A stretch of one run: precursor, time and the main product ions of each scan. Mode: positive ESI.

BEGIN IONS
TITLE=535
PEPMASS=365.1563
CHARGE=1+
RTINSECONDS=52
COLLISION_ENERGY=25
84.0560 4
90.9769 5
158.9639 4
160.0341 14
162.0498 21
194.0217 9
194.1149 9
226.0446 18
249.0604 15
365.1541 100
END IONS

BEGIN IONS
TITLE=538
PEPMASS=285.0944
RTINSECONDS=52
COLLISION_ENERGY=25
80.9482 24
90.9770 8
149.9925 4
152.0701 4
153.1133 8
176.0656 3
216.9223 6
226.0682 3
244.0786 50
285.0939 100
END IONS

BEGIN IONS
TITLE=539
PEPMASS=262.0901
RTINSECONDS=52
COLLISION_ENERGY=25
88.0761 4
194.0218 14
200.2004 100
218.0645 15
244.2269 9
262.0925 9
END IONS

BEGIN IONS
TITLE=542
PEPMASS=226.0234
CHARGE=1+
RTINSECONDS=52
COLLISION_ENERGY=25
90.9769 100
158.9637 19
211.1224 32
226.0235 19
END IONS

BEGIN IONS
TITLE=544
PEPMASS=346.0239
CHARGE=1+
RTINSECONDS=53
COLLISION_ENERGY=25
209.9958 6
210.0496 100
END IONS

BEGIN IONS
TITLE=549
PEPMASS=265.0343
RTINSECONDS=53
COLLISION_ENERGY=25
122.0711 100
144.0475 27
265.0341 14
END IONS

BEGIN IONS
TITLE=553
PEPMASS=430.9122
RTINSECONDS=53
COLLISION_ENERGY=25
90.9769 11
158.9638 19
176.0654 13
181.0644 23
210.0497 38
226.9509 28
257.0953 8
273.0903 17
274.0981 100
363.1292 4
END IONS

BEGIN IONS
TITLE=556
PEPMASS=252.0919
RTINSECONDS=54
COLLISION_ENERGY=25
207.0946 8
211.0529 1
237.0686 20
252.0919 100
END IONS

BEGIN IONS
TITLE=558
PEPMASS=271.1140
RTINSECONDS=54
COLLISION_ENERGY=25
135.0026 29
135.9769 3
227.1490 1
228.1527 3
254.2105 1
271.1144 100
END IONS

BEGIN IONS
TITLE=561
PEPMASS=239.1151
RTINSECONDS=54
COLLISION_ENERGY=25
89.0600 16
133.0859 9
163.0729 4
239.1169 100
END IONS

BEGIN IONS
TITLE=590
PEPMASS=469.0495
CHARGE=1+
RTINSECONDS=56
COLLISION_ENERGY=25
112.8957 100
122.9244 20
175.0959 6
176.0633 7
180.0015 12
248.8681 17
249.0588 10
264.8434 19
265.0336 29
299.2029 9
END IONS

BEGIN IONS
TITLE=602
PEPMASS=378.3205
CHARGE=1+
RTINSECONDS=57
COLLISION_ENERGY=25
106.9508 3
174.9378 2
180.0033 1
228.2319 2
241.9960 2
242.0186 5
272.2579 16
316.2840 9
372.8821 1
378.3201 100
END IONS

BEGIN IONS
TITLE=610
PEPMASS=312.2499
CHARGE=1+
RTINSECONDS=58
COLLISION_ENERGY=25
176.0654 2
312.2499 100
END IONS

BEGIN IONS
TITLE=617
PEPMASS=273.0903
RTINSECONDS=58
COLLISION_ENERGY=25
228.1963 1
232.0130 1
273.0900 100
END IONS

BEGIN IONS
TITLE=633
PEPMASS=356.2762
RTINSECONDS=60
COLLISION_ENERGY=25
356.2760 100
END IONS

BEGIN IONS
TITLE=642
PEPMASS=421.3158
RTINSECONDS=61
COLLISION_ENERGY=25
376.2584 100
421.3177 5
END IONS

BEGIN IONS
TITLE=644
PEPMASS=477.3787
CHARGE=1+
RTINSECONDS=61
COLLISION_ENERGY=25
102.1279 100
END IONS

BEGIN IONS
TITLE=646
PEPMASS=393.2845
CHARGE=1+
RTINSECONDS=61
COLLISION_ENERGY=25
376.2585 100
END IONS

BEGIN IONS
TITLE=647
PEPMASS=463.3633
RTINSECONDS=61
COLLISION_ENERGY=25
88.1124 100
END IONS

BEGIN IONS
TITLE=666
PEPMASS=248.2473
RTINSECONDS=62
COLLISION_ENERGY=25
112.8958 4
180.0024 1
221.9648 1
230.2384 1
248.2482 100
END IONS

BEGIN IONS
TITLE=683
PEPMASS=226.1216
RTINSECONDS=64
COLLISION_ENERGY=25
166.0647 11
167.0683 15
183.0909 22
184.0947 63
211.1225 100
END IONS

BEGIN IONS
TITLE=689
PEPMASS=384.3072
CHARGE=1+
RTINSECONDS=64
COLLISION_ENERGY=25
384.3071 100
END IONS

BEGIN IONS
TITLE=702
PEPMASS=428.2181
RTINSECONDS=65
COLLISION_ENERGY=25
116.0529 51
172.1151 100
372.1573 8
385.1647 8
END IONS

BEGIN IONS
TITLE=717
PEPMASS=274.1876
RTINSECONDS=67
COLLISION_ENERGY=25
88.0760 48
106.0863 71
256.2631 100
END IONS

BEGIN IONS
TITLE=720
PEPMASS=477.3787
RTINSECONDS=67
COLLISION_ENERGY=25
102.1279 100
END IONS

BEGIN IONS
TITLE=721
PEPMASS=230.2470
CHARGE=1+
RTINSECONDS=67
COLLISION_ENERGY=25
212.2368 2
230.2472 100
END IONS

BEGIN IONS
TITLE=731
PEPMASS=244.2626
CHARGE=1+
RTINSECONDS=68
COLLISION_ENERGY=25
226.2155 2
244.2628 100
END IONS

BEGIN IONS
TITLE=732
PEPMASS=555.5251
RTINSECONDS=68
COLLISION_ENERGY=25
256.2630 11
281.2626 5
282.2592 100
555.5259 77
END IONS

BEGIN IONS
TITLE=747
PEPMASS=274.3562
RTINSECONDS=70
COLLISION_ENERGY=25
106.0864 76
256.2613 100
END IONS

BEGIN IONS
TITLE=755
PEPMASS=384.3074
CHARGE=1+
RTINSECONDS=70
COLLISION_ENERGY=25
384.3070 100
END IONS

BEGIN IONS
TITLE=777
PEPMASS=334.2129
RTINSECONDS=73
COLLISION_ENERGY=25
86.0605 12
90.9771 9
166.1072 30
242.2472 100
272.2571 10
280.2628 9
286.2735 40
298.2735 24
316.2842 74
317.2816 12
END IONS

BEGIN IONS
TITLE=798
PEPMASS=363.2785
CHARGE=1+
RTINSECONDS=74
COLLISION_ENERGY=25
90.9769 1
91.0542 1
96.9219 1
158.9638 1
164.9201 1
186.1273 8
257.2660 1
294.8773 1
301.2925 3
363.2781 100
END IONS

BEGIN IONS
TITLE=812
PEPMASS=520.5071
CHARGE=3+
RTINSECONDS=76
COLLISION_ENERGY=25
133.0854 4
184.0730 10
252.2685 3
264.2680 38
280.2628 14
282.2789 5
304.8949 3
502.4973 63
520.5087 100
END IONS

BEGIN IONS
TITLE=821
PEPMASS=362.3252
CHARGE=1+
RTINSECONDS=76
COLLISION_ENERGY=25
90.9768 1
96.9220 1
158.9634 1
164.0290 2
226.0446 1
256.2626 5
270.2779 1
294.8774 1
300.2888 11
362.3253 100
END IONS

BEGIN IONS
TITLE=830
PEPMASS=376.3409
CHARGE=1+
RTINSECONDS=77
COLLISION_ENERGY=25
90.9770 2
227.0635 2
227.1538 1
284.2939 20
302.1854 1
358.3297 1
376.3419 100
END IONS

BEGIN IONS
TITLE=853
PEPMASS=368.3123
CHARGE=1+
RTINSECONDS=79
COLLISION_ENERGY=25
333.2765 1
368.3124 100
END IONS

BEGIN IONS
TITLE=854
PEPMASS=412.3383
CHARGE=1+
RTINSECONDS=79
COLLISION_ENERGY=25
371.1628 1
412.3384 100
END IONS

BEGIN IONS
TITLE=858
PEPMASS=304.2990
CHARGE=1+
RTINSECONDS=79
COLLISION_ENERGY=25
122.0811 57
256.2628 100
286.3011 36
END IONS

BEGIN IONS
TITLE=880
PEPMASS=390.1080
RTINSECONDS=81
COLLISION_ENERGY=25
284.2942 43
328.3201 100
372.3474 6
390.1089 28
END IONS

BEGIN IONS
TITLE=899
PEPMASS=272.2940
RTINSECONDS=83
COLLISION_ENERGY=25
90.9769 1
91.0544 1
224.2367 1
254.2473 18
272.2935 100
END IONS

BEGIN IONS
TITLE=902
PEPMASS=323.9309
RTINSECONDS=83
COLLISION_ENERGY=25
149.0231 100
232.9288 24
282.9036 30
END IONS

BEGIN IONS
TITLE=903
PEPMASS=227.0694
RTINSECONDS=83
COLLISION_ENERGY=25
84.9600 27
90.9769 100
125.9862 14
143.9965 21
158.9638 17
163.0275 6
167.0124 4
169.0880 5
184.0991 75
185.1075 7
END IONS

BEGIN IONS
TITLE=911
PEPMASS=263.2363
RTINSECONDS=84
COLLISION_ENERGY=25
81.0703 16
95.0858 21
109.1012 16
121.1010 7
123.1168 10
133.1009 7
137.1320 6
161.1322 6
245.2259 26
263.2353 100
END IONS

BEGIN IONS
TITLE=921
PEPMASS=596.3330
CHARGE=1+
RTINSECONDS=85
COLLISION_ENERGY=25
184.0728 100
END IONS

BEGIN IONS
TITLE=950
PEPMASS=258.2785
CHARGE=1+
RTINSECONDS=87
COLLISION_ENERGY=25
240.2684 2
258.2785 100
END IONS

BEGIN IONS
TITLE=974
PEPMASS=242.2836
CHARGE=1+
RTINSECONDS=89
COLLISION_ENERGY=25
88.0757 1
106.9506 1
123.0799 1
141.9581 1
159.9689 1
201.2038 2
242.2835 100
END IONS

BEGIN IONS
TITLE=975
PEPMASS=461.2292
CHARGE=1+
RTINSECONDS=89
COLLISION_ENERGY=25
80.9480 7
90.9767 6
119.0853 4
256.9060 4
301.8452 3
324.8928 23
342.9036 3
392.8774 5
418.9971 4
461.2276 100
END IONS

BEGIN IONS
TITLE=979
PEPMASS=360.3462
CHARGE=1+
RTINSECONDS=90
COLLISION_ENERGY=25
88.0219 4
116.0528 27
117.0567 3
118.0484 2
150.1122 2
229.9725 3
230.9752 2
231.9702 10
298.3099 5
360.3461 100
END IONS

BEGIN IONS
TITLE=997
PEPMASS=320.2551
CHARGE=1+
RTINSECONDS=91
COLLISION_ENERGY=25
320.2552 100
320.3012 6
END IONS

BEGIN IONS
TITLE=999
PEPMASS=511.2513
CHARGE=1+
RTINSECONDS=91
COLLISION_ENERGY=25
184.0728 3
201.0602 3
225.1380 7
226.1456 3
317.0973 5
318.1051 2
319.1127 3
359.1440 25
419.2218 5
511.2520 100
END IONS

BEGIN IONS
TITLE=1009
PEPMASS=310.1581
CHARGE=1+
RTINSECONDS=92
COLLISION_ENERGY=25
265.2524 1
310.1580 100
END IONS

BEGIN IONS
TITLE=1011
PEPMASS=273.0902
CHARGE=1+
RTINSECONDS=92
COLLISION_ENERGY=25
90.9769 2
129.0186 1
204.9562 1
255.2500 1
273.0898 100
END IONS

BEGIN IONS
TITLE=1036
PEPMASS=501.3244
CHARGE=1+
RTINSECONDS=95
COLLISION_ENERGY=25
122.0712 100
228.2317 7
256.2626 7
380.2610 22
501.3224 5
END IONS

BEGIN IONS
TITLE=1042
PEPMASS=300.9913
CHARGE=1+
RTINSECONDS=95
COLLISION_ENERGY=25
165.9776 4
283.2818 60
300.9914 100
END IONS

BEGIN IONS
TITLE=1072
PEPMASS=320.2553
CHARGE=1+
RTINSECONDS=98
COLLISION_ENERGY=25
320.2551 100
END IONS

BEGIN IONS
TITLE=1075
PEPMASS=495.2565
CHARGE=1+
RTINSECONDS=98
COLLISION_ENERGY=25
104.1071 72
105.1105 17
166.0682 30
184.0729 100
185.0764 24
227.0632 100
269.1101 90
328.1801 46
477.3158 17
495.2550 55
END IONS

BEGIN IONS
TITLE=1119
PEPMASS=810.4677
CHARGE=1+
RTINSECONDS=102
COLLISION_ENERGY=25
184.0729 100
810.4682 24
END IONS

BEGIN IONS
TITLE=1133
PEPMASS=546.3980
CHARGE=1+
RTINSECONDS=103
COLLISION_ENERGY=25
86.0967 5
104.1071 63
184.0728 100
528.3434 11
END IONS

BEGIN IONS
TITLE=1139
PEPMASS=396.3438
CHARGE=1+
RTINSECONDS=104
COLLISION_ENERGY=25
396.3436 100
END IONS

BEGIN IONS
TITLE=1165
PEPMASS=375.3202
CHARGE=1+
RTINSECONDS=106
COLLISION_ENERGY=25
312.3253 11
313.3285 100
357.3551 11
END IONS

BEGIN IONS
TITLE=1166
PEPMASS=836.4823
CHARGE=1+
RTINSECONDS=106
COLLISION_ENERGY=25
184.0728 100
429.2598 17
430.2633 18
836.4836 21
END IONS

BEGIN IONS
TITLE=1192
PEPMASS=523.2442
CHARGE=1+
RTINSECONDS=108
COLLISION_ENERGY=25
184.0728 91
185.0764 22
523.2444 100
END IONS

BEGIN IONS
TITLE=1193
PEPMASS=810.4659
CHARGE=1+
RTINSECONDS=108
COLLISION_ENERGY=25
184.0728 100
810.4676 24
END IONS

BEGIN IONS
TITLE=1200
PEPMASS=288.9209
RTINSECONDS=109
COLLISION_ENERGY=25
90.9769 100
220.9340 58
END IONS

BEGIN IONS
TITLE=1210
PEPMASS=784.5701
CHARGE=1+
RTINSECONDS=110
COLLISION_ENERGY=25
104.1070 8
184.0723 5
282.2784 100
300.2886 8
437.2058 5
499.1737 4
567.1594 10
613.1606 7
635.1552 5
END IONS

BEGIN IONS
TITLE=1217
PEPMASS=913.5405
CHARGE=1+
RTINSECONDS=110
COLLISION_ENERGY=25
429.2603 15
507.2707 100
END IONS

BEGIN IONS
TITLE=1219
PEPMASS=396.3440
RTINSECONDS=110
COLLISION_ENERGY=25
396.3436 100
END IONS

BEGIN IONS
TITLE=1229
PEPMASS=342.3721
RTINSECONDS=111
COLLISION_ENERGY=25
85.0287 8
86.0321 2
282.2787 2
301.1411 1
342.3720 100
END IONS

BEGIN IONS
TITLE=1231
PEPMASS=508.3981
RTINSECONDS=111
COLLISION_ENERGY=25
102.1278 100
104.1070 45
184.0729 70
END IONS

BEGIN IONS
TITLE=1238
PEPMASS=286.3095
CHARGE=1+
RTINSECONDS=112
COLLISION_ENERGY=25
251.1997 3
268.2990 1
269.2105 2
286.3094 100
END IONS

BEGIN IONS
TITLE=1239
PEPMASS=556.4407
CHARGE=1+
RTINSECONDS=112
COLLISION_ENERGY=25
85.1015 12
89.0600 100
104.1072 12
133.0857 95
177.1117 39
257.2469 8
371.2268 33
497.2621 10
499.1742 10
539.4146 14
END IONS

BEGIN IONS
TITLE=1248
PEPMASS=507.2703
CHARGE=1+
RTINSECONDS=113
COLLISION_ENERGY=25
359.1813 1
507.2705 100
END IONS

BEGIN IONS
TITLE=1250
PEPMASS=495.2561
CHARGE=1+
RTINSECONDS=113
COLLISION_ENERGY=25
104.1071 7
184.0729 7
211.1351 7
227.0630 100
269.1101 12
495.2594 4
END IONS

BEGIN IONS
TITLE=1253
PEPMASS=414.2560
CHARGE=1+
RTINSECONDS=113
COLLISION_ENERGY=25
80.9480 1
90.9768 2
150.0912 1
172.1152 1
220.9338 2
225.1372 3
226.1457 4
231.1848 2
344.9753 1
414.2563 100
END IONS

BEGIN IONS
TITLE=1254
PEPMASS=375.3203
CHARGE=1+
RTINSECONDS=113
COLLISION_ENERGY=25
90.9769 13
312.3256 10
313.3284 100
357.3550 12
END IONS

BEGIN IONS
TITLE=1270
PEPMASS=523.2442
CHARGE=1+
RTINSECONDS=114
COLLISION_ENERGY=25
104.1071 42
105.1104 9
184.0728 100
185.0764 23
505.3472 12
523.2448 52
END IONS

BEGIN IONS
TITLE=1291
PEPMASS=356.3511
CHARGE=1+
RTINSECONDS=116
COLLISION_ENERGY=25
338.3411 1
356.3511 100
END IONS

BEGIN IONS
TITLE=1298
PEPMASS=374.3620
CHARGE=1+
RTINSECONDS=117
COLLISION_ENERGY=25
90.9770 1
176.0650 1
312.3253 9
356.3516 1
374.3611 100
END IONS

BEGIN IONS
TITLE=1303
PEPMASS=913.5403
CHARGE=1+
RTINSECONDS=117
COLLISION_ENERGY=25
104.1071 10
301.1402 4
429.2602 47
507.2708 100
END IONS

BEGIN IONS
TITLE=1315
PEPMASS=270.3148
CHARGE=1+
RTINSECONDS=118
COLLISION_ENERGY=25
95.0856 1
252.2032 2
270.3145 100
END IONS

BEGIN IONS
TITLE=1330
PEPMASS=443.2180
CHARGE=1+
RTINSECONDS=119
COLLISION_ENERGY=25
90.9770 12
96.9299 2
119.0848 3
141.0383 2
158.9627 7
213.8155 8
220.9342 4
247.1647 2
317.1125 5
443.2166 100
END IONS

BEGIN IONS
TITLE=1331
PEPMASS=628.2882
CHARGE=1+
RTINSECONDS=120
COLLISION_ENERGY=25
86.0967 6
203.0076 36
206.0551 5
262.0809 51
290.0067 9
525.1890 100
526.2573 6
560.3025 8
587.1602 7
628.2895 20
END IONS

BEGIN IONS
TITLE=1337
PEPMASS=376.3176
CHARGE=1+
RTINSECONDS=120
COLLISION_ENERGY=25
90.9765 1
376.3173 100
END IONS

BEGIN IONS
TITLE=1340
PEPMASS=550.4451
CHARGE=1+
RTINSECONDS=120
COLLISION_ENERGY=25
184.0728 100
256.2629 4
550.4451 18
END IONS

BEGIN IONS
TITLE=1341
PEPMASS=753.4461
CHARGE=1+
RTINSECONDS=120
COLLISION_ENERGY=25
104.1072 5
184.0729 100
675.4698 11
753.4467 8
END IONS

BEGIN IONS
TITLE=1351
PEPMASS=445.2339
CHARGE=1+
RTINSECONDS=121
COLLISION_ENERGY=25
90.9765 3
124.9991 4
163.0135 4
214.2381 5
214.2581 3
445.2322 100
END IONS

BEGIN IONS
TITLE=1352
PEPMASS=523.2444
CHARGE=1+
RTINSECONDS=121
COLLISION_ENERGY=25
86.0968 5
104.1071 80
105.1105 18
184.0728 100
185.0764 24
505.3468 20
523.2484 5
END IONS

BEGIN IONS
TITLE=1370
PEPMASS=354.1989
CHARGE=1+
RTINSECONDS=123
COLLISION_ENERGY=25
103.0755 4
297.1287 3
298.1358 2
337.3287 1
354.1987 100
END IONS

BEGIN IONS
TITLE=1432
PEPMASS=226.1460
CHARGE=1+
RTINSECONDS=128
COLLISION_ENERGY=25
90.9769 15
143.9586 2
158.9637 3
161.9692 5
183.0911 1
184.9854 1
211.1225 31
226.1457 100
END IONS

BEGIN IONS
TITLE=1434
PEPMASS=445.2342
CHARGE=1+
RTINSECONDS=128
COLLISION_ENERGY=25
90.9770 7
91.0543 12
156.1375 5
158.9643 2
232.9280 3
279.9096 2
288.9248 2
308.9152 5
358.3736 2
445.2285 100
END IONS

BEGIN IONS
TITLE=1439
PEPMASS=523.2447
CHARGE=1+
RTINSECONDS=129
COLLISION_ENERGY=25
86.0967 4
104.1071 71
105.1105 17
184.0729 100
185.0765 24
505.3474 18
523.2474 7
END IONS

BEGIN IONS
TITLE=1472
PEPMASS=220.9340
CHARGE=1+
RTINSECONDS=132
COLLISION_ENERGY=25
90.9769 100
95.0858 4
END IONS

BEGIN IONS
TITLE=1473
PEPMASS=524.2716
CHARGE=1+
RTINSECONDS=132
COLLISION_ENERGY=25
104.1071 35
105.1106 11
167.9793 23
184.0730 46
185.0765 15
186.0775 10
463.2186 100
483.1781 8
506.3478 7
524.2676 82
END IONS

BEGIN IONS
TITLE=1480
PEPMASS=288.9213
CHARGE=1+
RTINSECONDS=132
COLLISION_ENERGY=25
90.9769 100
220.9340 58
END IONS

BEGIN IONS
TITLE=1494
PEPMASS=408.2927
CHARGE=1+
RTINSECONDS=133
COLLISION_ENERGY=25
80.9482 2
126.0371 40
149.0231 5
150.0263 2
348.2377 3
408.2901 100
END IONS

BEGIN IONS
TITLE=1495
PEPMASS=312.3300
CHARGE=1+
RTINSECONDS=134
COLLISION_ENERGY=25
81.0702 22
90.9768 34
164.9199 22
247.9033 47
248.9003 32
265.9135 36
266.9107 26
277.2165 30
294.3150 100
295.2229 22
END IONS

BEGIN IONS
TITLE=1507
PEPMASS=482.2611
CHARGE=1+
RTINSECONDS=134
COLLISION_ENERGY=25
104.1071 100
167.9793 7
184.0730 10
421.2079 15
482.2635 12
END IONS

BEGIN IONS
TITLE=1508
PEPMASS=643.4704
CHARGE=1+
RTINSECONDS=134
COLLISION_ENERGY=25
318.2100 9
336.2202 24
364.2150 100
END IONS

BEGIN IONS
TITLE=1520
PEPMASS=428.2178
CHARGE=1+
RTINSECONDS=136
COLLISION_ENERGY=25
85.0288 4
90.9767 6
116.0529 48
172.1151 90
220.9332 5
362.2573 6
385.1628 5
386.1707 5
386.2469 11
428.2124 100
END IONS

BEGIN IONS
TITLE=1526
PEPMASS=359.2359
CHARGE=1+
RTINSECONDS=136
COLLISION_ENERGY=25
116.0529 9
318.2097 35
336.2200 100
359.2352 12
END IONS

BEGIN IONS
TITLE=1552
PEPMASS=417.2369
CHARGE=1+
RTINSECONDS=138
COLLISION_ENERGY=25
76.0220 22
90.9769 4
120.9663 4
176.9920 37
296.2404 8
314.2504 9
337.2687 5
361.1932 3
399.2705 10
417.2369 100
END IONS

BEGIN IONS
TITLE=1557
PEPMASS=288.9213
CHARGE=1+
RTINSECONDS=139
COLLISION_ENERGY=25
90.9769 100
220.9340 59
END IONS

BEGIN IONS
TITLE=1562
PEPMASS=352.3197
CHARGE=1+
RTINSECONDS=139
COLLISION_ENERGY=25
81.0702 17
90.9769 16
95.0858 21
97.1015 8
109.1012 18
123.1167 12
137.1320 8
317.2831 16
335.2935 65
352.3237 100
END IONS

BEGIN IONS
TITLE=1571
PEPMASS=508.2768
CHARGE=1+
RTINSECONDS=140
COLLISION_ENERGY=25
104.1071 100
184.0729 11
447.2241 6
508.2771 8
END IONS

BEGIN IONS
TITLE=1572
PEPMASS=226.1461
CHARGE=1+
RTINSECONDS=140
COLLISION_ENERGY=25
90.9769 14
158.9637 2
161.9694 4
211.1224 31
226.1456 100
END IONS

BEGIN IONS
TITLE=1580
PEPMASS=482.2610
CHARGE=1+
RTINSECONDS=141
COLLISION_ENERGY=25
104.1071 100
167.9793 18
184.0729 11
421.2078 37
482.2602 34
END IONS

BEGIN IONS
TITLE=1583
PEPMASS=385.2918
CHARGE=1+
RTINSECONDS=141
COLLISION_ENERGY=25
81.0697 1
90.9769 2
214.8168 1
232.9274 1
250.9382 1
316.8686 1
339.3431 1
385.2914 100
END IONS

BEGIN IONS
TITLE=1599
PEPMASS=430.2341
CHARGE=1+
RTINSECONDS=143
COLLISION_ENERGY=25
116.0529 10
172.1150 17
226.1458 100
318.1385 6
END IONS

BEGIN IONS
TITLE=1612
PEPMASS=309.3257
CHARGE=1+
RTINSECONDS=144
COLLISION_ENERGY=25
90.9769 2
309.3255 100
END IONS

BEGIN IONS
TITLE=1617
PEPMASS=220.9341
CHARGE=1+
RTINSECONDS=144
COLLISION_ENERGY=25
90.9769 100
END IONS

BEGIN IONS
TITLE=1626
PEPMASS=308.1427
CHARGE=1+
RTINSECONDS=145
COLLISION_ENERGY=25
90.9769 3
308.1424 100
END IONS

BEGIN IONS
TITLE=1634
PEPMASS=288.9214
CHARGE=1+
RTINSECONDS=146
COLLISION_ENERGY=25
90.9769 100
220.9339 57
END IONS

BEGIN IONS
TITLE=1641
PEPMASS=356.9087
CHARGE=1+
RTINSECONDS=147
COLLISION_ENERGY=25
90.9769 59
158.9637 5
220.9340 100
288.9211 44
END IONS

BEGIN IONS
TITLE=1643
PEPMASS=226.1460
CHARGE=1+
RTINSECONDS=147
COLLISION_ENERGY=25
90.9770 4
211.1225 33
226.1458 100
END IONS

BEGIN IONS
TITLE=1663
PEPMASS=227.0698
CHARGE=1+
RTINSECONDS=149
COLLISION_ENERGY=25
84.9600 25
90.9769 100
125.9861 12
143.9964 19
158.9637 17
163.0272 7
167.0126 5
169.0880 4
184.0990 7
212.1258 31
END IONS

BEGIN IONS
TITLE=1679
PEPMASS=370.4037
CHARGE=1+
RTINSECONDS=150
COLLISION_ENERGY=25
89.0597 1
90.9770 3
133.0852 1
220.9338 2
370.4034 100
END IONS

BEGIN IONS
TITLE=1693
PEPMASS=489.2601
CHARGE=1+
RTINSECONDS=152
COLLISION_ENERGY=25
80.9483 1
90.9769 4
216.9234 1
217.2214 1
220.9334 1
294.8749 1
341.1713 2
418.9928 1
431.2299 6
489.2602 100
END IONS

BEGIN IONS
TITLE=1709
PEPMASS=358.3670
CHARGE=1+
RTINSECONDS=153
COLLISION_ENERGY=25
340.3577 1
358.3668 100
END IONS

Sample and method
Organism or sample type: Homo sapiens
Acquired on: ABI Sciex 6600 TripleTOF
Study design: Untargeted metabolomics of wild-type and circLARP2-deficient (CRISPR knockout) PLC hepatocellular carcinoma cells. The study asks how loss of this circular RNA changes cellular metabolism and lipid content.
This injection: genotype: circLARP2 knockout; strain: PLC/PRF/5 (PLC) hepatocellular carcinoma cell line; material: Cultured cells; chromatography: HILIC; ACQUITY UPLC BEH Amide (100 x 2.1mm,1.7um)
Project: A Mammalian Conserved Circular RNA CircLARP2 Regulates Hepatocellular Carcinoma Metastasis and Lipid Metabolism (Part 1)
